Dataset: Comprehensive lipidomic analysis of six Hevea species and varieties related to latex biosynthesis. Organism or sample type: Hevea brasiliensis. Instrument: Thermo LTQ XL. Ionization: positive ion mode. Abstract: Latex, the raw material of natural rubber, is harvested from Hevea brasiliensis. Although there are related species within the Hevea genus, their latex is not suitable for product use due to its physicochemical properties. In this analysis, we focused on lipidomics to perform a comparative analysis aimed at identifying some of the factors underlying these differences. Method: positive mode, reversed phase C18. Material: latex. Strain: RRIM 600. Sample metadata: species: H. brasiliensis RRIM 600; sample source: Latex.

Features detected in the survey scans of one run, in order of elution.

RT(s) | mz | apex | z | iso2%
550 | 567.4 | 1.1e4 | - | -
550 | 571.4 | 8.1e3 | - | -
550 | 492.3 | 7.0e3 | - | -
553 | 790.4 | 7.7e3 | - | -
567 | 595.2 | 7.8e3 | - | -
571 | 532.4 | 8.1e3 | - | -
585 | 439.3 | 6.5e3 | - | -
588 | 340.3 | 7.8e3 | - | -
593 | 440.4 | 1.5e4 | 1 | -
595 | 1010.5 | 2.1e4 | - | -
596 | 487.3 | 8.1e3 | - | -
598 | 503.1 | 6.8e3 | - | -
603 | 1038.5 | 9.9e3 | - | -
607 | 355.1 | 9.3e3 | - | -
607 | 1039.5 | 7.0e3 | 1 | -
607 | 1010.5 | 2.7e4 | 1 | -
620 | 531.3 | 4.8e4 | 1 | -
620 | 263.1 | 3.0e4 | 1 | -
620 | 397.2 | 1.4e4 | 1 | -
637 | 381.3 | 1.1e4 | - | -
642 | 1258.6 | 3.7e4 | - | -
647 | 1258.6 | 4.3e4 | 1 | -
679 | 282.3 | 8.0e3 | - | -
680 | 1506.7 | 8.5e3 | 1 | -
683 | 341.1 | 6.3e3 | - | -
687 | 503.1 | 6.9e3 | - | -
692 | 381.3 | 1.6e4 | 1 | -
692 | 341.1 | 6.3e3 | - | -
695 | 355.1 | 1.0e4 | - | -
695 | 723.6 | 7.3e3 | 1 | -
710 | 468.4 | 1.2e4 | 1 | -
710 | 368.4 | 6.9e3 | - | -
715 | 341.1 | 7.6e3 | - | -
717 | 697.2 | 8.4e3 | - | -
717 | 371.1 | 6.6e3 | - | -
737 | 371.1 | 6.7e3 | - | -
740 | 753.4 | 6.7e3 | - | -
746 | 415.0 | 6.6e3 | - | -
752 | 715.2 | 1.3e4 | - | -
758 | 284.3 | 7.3e3 | - | -
